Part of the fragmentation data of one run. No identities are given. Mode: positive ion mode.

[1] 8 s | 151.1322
118.065(3%),120.080(15%),121.090(5%),132.003(3%),134.097(36%),135.104(100%),136.108(16%),151.131(14%)

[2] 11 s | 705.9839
204.977(14%),308.979(16%),337.983(14%),341.162(13%),447.046(12%),534.046(17%),556.890(17%),644.009(100%),645.015(12%),705.976(26%)

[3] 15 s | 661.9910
246.027(13%),398.918(11%),418.821(8%),471.815(8%),481.045(10%),514.425(10%),563.919(14%),572.167(10%),590.419(10%),659.977(100%)

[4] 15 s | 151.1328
106.969(4%),120.082(10%),122.024(4%),130.027(4%),132.002(8%),132.047(4%),134.096(27%),135.104(100%),136.106(12%),151.130(37%)

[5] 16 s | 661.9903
156.935(8%),265.084(12%),282.940(7%),410.904(7%),512.702(7%),560.808(9%),569.880(7%),572.819(8%),650.016(11%),659.984(100%)

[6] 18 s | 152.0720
108.082(3%),115.057(3%),120.079(6%),129.023(4%),134.026(4%),134.096(36%),135.103(94%),136.106(19%),150.085(5%),150.127(100%)

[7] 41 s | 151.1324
105.055(5%),120.082(8%),130.068(5%),132.005(5%),133.004(5%),134.058(5%),134.096(57%),135.104(100%),136.106(6%),151.129(39%)

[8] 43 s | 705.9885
267.073(14%),309.059(13%),413.996(14%),429.027(14%),436.051(13%),496.941(13%),582.012(14%),602.026(20%),644.010(100%),705.978(41%)

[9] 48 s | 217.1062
100.985(9%),130.997(9%),168.117(9%),174.986(17%),176.994(9%),185.910(9%),192.996(9%),206.041(12%),211.013(10%),217.103(100%)

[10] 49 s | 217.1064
130.015(8%),132.004(8%),134.033(9%),144.956(8%),159.936(8%),166.865(8%),192.999(12%),199.996(11%),201.010(10%),217.103(100%)

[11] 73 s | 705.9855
330.980(12%),331.954(14%),393.993(12%),405.444(11%),458.991(12%),542.129(14%),602.006(13%),644.008(100%),645.006(25%),685.973(12%)

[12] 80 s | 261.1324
109.099(68%),130.998(100%),173.001(66%),174.988(68%),187.027(73%),194.995(70%),206.047(77%),219.109(73%),221.034(86%),253.101(78%)

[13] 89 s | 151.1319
104.054(10%),106.067(8%),120.080(29%),125.981(8%),128.019(8%),132.004(14%),134.098(18%),135.103(100%),136.106(9%),151.131(47%)

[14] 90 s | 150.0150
95.068(7%),106.067(7%),110.978(9%),119.014(9%),120.080(13%),132.004(13%),132.070(9%),134.095(28%),135.105(100%),136.107(16%)

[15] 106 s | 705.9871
385.026(8%),385.432(10%),455.968(8%),515.975(7%),540.064(9%),549.037(9%),602.012(15%),644.011(100%),683.994(7%),705.977(16%)

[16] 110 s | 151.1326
94.066(13%),121.084(11%),122.060(12%),123.069(13%),132.003(31%),134.095(28%),135.104(100%),136.112(29%),136.994(11%),151.129(15%)

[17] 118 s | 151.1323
105.077(16%),107.070(18%),120.080(33%),128.019(17%),129.037(15%),134.096(53%),135.104(100%),136.108(33%),149.056(14%),151.129(49%)

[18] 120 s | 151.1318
90.980(11%),94.060(11%),110.978(15%),120.080(36%),128.015(12%),131.999(14%),134.096(82%),135.104(100%),136.109(24%),151.131(29%)

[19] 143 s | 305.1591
133.102(11%),207.011(11%),212.142(13%),230.912(12%),236.923(10%),238.931(10%),267.168(12%),274.904(10%),302.974(12%),305.157(100%)

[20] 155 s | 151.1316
104.005(7%),118.067(8%),120.084(14%),128.019(8%),132.004(6%),134.095(27%),135.103(100%),136.104(13%),147.039(7%),151.129(8%)

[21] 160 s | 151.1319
97.989(12%),106.063(18%),118.063(10%),120.081(16%),132.003(28%),134.096(53%),135.105(100%),136.105(15%),146.993(11%),151.130(38%)

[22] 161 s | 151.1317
120.082(17%),122.065(10%),132.102(13%),134.096(51%),134.954(11%),135.105(100%),136.109(28%),146.097(13%),148.112(11%),151.129(29%)

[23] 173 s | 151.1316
94.068(6%),110.009(6%),112.958(8%),118.063(6%),120.080(9%),132.004(14%),134.097(24%),135.104(100%),136.107(13%),151.131(19%)

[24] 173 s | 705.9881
306.072(13%),323.109(16%),454.940(15%),481.434(14%),538.073(13%),582.013(23%),593.538(15%),602.040(17%),644.010(100%),645.019(33%)

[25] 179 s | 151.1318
93.069(8%),104.009(6%),104.050(7%),117.062(7%),120.079(10%),132.001(7%),134.095(32%),135.104(100%),136.105(11%),151.131(25%)

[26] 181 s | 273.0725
98.056(17%),126.099(15%),134.980(13%),210.950(13%),221.093(18%),231.990(13%),234.878(12%),250.871(12%),271.142(14%),273.071(100%)

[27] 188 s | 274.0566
131.007(11%),159.976(15%),211.143(11%),219.141(12%),225.949(13%),228.968(12%),233.126(100%),234.129(12%),256.280(13%),274.053(17%)

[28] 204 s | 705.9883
290.102(12%),384.917(13%),446.410(14%),600.374(13%),603.020(20%),622.033(15%),628.541(15%),644.012(100%),645.016(16%),705.983(15%)

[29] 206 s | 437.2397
106.003(11%),175.961(11%),177.978(11%),178.124(16%),220.945(13%),273.099(12%),286.039(15%),311.952(12%),374.886(15%),437.235(100%)

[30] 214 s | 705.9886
245.070(13%),278.977(16%),338.982(13%),355.983(16%),526.402(13%),529.960(14%),534.487(13%),602.017(32%),644.013(100%),645.018(28%)

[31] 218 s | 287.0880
118.026(11%),131.000(16%),147.972(10%),197.126(10%),215.100(11%),242.029(12%),248.926(11%),271.244(10%),285.122(10%),287.085(100%)

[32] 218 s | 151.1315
120.079(20%),121.081(6%),124.014(6%),132.003(10%),134.097(40%),135.105(100%),136.109(14%),137.110(7%),149.112(7%),151.129(21%)

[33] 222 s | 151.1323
105.069(10%),113.965(10%),119.073(11%),120.084(11%),121.081(10%),134.096(70%),135.103(100%),136.109(26%),149.097(12%),151.130(30%)

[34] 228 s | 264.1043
109.079(94%),151.008(81%),159.938(83%),161.053(86%),180.999(90%),203.873(94%),238.156(91%),238.943(89%),244.920(100%),245.132(90%)

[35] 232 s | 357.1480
165.939(5%),172.062(6%),194.984(6%),214.995(6%),225.955(5%),245.962(7%),265.087(5%),277.119(6%),352.100(5%),357.145(100%)

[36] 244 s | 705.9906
307.128(15%),344.752(14%),357.999(15%),411.106(13%),571.506(13%),580.860(12%),616.387(12%),644.006(100%),645.015(34%),704.132(12%)

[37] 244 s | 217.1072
93.067(11%),137.131(11%),147.027(11%),177.008(26%),177.122(13%),183.091(11%),192.016(12%),194.124(14%),204.015(12%),217.105(100%)

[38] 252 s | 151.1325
106.067(6%),107.072(6%),109.976(6%),120.083(13%),121.081(11%),134.096(28%),135.103(100%),136.110(10%),137.117(6%),151.130(32%)

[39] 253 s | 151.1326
109.024(6%),120.080(18%),120.105(6%),122.098(10%),132.003(6%),134.098(27%),135.103(100%),136.080(6%),136.106(10%),151.130(23%)

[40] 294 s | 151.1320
107.072(7%),119.073(6%),120.080(26%),131.002(8%),134.096(42%),134.998(6%),135.104(100%),135.148(9%),136.111(8%),151.130(38%)

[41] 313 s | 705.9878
411.009(12%),457.474(12%),558.512(12%),602.016(16%),622.016(10%),622.067(10%),631.079(13%),644.007(100%),645.057(12%),705.981(15%)

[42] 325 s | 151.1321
89.041(4%),109.085(3%),117.062(3%),120.081(7%),122.062(3%),122.100(6%),134.096(28%),135.104(100%),136.107(11%),151.131(16%)

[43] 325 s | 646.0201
238.144(3%),267.052(3%),419.074(3%),505.930(3%),559.928(3%),575.190(3%),644.009(100%),646.021(12%)

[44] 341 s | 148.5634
107.074(6%),110.974(5%),117.962(5%),120.080(9%),122.095(5%),130.011(5%),132.004(9%),134.097(42%),135.103(100%),138.089(5%)

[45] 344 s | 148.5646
106.004(7%),107.076(5%),120.081(24%),122.098(5%),124.011(5%),132.003(11%),134.072(5%),134.095(35%),135.104(100%),136.109(6%)

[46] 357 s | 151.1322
103.061(6%),105.055(7%),110.014(5%),120.081(18%),122.095(6%),134.096(51%),135.104(100%),136.109(8%),148.116(6%),151.131(26%)

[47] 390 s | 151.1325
94.068(5%),109.016(4%),117.073(4%),120.082(13%),133.005(5%),134.097(45%),135.044(4%),135.104(100%),136.107(14%),151.132(31%)

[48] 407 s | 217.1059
146.995(8%),166.008(8%),174.994(8%),188.025(11%),193.013(8%),194.984(10%),198.185(8%),204.983(11%),215.095(8%),217.103(100%)

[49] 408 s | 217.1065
93.898(15%),112.990(14%),135.008(14%),174.959(14%),174.991(15%),175.916(16%),192.999(13%),193.058(13%),195.134(11%),217.104(100%)

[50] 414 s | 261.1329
128.994(12%),130.995(9%),150.008(12%),183.040(10%),186.932(9%),197.119(11%),219.107(11%),221.028(11%),245.223(10%),261.131(100%)

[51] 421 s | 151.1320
102.046(4%),120.079(23%),122.095(9%),132.003(6%),134.096(45%),135.104(100%),136.107(31%),137.111(6%),141.077(4%),151.131(31%)

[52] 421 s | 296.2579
145.000(11%),146.993(10%),147.960(15%),154.060(20%),176.939(14%),182.010(12%),211.928(13%),257.248(13%),277.139(10%),296.256(100%)

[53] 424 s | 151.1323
95.077(3%),120.081(18%),121.082(3%),129.059(4%),132.003(4%),134.098(16%),135.104(100%),136.109(9%),148.109(3%),151.130(26%)

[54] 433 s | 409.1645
95.084(13%),231.953(12%),233.082(12%),291.892(12%),292.916(14%),327.827(13%),340.938(12%),369.170(12%),388.294(12%),409.161(100%)

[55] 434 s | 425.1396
131.087(11%),152.077(13%),166.018(13%),243.049(12%),313.202(21%),326.071(13%),331.208(16%),346.010(11%),358.003(12%),425.134(100%)

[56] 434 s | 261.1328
105.067(84%),130.886(88%),161.038(82%),172.922(90%),174.991(84%),191.022(95%),193.049(84%),203.022(79%),221.031(99%),232.047(100%)

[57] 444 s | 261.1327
133.100(11%),155.138(11%),179.959(12%),215.989(10%),217.078(11%),220.926(11%),228.123(12%),237.067(11%),257.097(11%),261.131(100%)

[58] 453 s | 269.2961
130.163(11%),131.000(13%),132.057(11%),152.944(18%),157.171(17%),213.229(26%),214.237(23%),236.042(11%),252.171(14%),269.293(100%)

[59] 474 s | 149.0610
120.080(14%),124.014(3%),134.096(35%),135.104(100%),136.107(8%)

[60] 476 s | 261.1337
165.127(77%),177.085(79%),178.981(68%),192.975(73%),194.934(68%),204.146(85%),212.932(75%),216.144(68%),222.179(100%),233.110(70%)

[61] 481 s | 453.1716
179.959(7%),188.052(8%),196.954(7%),204.943(8%),214.002(7%),246.990(7%),335.033(8%),345.921(7%),420.105(7%),453.166(100%)

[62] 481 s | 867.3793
453.167(100%),454.170(29%),455.167(11%)

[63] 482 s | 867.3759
229.981(7%),244.921(7%),363.943(5%),437.195(6%),453.168(100%),454.169(42%),455.165(26%),534.990(5%),628.872(5%),703.953(5%)

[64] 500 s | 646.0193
337.108(15%),338.108(9%),353.832(8%),492.984(8%),552.728(8%),568.913(10%),573.974(8%),586.819(7%),644.011(100%),646.017(9%)

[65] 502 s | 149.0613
105.034(17%),106.038(4%),106.065(7%),118.064(4%),120.081(9%),124.016(6%),134.097(43%),135.104(100%),136.108(10%),149.058(23%)

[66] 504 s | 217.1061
105.034(24%),165.994(11%),170.061(10%),177.109(11%),179.000(22%),186.046(11%),195.041(12%),196.125(13%),204.055(10%),217.105(100%)

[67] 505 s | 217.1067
98.973(10%),105.035(20%),133.971(10%),154.076(12%),156.988(12%),179.000(27%),186.046(11%),198.188(11%),215.086(10%),217.105(100%)

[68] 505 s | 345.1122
116.068(8%),172.115(15%),172.996(17%),184.070(9%),280.943(8%),301.905(8%),343.103(8%),343.145(28%),343.226(9%),345.109(100%)

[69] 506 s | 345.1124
105.037(16%),107.974(12%),116.063(12%),172.113(27%),173.116(18%),190.088(12%),282.038(14%),285.192(14%),343.148(24%),345.109(100%)

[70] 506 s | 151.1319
120.081(10%),122.098(4%),134.096(21%),135.104(100%),136.107(10%),151.131(24%)

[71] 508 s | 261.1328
160.972(12%),192.958(13%),203.138(23%),221.031(11%),222.183(13%),237.951(11%),243.173(11%),247.118(10%),256.134(11%),261.130(100%)

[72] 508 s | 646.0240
293.107(7%),311.127(6%),322.276(7%),337.138(6%),365.136(6%),559.401(7%),586.862(6%),587.899(7%),622.036(6%),644.011(100%)

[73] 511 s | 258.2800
129.959(87%),132.927(84%),148.993(69%),153.166(69%),161.094(74%),162.968(90%),208.149(77%),229.074(73%),233.046(100%),245.959(86%)

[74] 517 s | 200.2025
98.096(11%),101.949(12%),156.978(11%),158.959(17%),159.072(11%),159.964(11%),163.156(11%),171.096(20%),198.129(10%),200.200(100%)

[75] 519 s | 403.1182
172.115(24%),190.976(13%),198.016(33%),223.062(12%),242.959(13%),244.927(14%),285.952(14%),336.883(12%),401.288(12%),403.114(100%)

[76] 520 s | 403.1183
116.053(16%),166.044(17%),172.116(18%),198.018(28%),230.999(22%),287.957(11%),288.072(13%),320.895(13%),347.997(12%),403.113(100%)

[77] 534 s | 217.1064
123.039(8%),132.091(10%),140.952(10%),158.999(9%),176.061(9%),177.008(9%),178.960(9%),200.940(8%),205.009(8%),217.105(100%)

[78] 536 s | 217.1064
119.019(9%),128.954(10%),147.087(13%),156.973(12%),157.030(9%),166.976(9%),175.993(9%),177.008(9%),190.998(7%),217.103(100%)

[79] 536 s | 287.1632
137.094(13%),155.091(11%),160.995(17%),168.962(17%),173.101(12%),177.170(11%),190.954(11%),232.096(11%),268.289(11%),287.162(100%)

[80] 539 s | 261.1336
114.919(10%),146.015(13%),153.021(12%),178.975(11%),182.056(16%),218.053(12%),221.025(10%),221.099(15%),241.271(10%),261.130(100%)

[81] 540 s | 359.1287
105.033(8%),109.102(7%),116.052(17%),117.055(7%),154.030(9%),172.115(12%),188.916(8%),229.927(7%),246.071(9%),359.125(100%)

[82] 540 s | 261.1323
97.988(8%),130.018(6%),141.960(8%),175.985(8%),199.858(10%),200.010(7%),218.085(8%),259.115(6%),259.281(6%),261.131(100%)

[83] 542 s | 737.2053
172.115(53%),174.109(12%),381.057(14%),399.064(100%),400.069(36%),401.061(76%),402.066(26%),403.058(14%),644.003(19%),645.003(15%)

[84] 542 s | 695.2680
116.055(8%),187.012(10%),355.090(6%),359.123(100%),360.126(25%),360.916(6%),361.122(14%),401.062(6%),402.065(6%),551.886(7%)

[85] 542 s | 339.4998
118.070(11%),128.140(11%),132.041(13%),172.115(11%),204.089(100%),205.086(13%),206.082(24%),216.126(13%),311.201(12%),322.233(12%)

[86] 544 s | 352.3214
119.954(11%),134.943(14%),144.887(10%),231.172(10%),234.150(11%),329.003(11%),331.198(10%),350.191(12%),350.306(10%),352.318(100%)

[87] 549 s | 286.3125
112.989(10%),136.934(8%),184.076(6%),195.992(6%),223.925(7%),240.104(6%),267.742(6%),268.147(9%),277.158(6%),286.309(100%)

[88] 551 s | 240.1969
121.106(22%),131.087(31%),135.118(23%),172.112(23%),176.963(27%),178.890(25%),180.007(24%),202.976(33%),217.997(30%),240.197(100%)

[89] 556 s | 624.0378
331.954(4%),393.971(9%),415.969(5%),475.992(6%),477.988(7%),540.004(13%),558.012(4%),622.029(100%),624.032(3%)

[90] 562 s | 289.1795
121.097(8%),168.092(8%),184.943(8%),185.097(8%),204.061(14%),229.191(8%),234.930(9%),269.216(10%),287.231(17%),289.177(100%)

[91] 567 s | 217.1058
84.959(12%),100.007(10%),109.062(10%),116.003(10%),135.005(9%),157.005(10%),174.118(12%),185.106(11%),189.148(11%),217.105(100%)

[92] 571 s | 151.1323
119.072(4%),120.082(17%),134.097(50%),135.105(100%),136.106(25%),148.112(3%),151.132(32%)

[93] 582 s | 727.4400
365.141(30%),369.136(18%),388.274(17%),629.301(19%),681.992(19%),683.917(19%),684.411(21%),690.349(20%),708.015(20%),727.432(100%)

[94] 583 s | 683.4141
163.083(14%),278.151(14%),341.206(60%),342.210(15%),365.136(37%),366.142(28%),430.803(14%),595.543(15%),681.462(14%),683.408(100%)

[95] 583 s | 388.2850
135.005(7%),166.085(7%),215.907(7%),251.152(7%),289.940(7%),325.740(10%),328.231(7%),336.956(7%),344.213(7%),388.283(100%)

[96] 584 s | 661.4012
199.105(14%),319.176(14%),341.214(47%),343.212(15%),362.913(100%),363.918(29%),364.908(36%),365.137(39%),380.929(31%),577.876(19%)

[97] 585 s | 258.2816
109.106(13%),152.952(14%),170.019(9%),175.007(13%),184.943(10%),246.946(13%),247.121(12%),256.265(17%),256.301(43%),258.278(100%)

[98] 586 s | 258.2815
110.974(10%),137.073(9%),142.145(9%),150.005(14%),152.089(8%),179.962(9%),214.914(8%),256.300(14%),256.775(8%),258.278(100%)

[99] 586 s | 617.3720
149.132(16%),165.089(16%),271.231(26%),449.233(24%),525.522(21%),558.025(15%),563.821(16%),614.906(19%),615.296(16%),617.365(100%)

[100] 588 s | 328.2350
154.074(74%),167.007(66%),209.104(78%),273.939(62%),275.750(59%),279.091(60%),285.275(71%),289.019(58%),325.227(59%),328.236(100%)

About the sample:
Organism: Veillonella sp. 6127
Instrument: maXis
Sample: material: biofilm extract
Project: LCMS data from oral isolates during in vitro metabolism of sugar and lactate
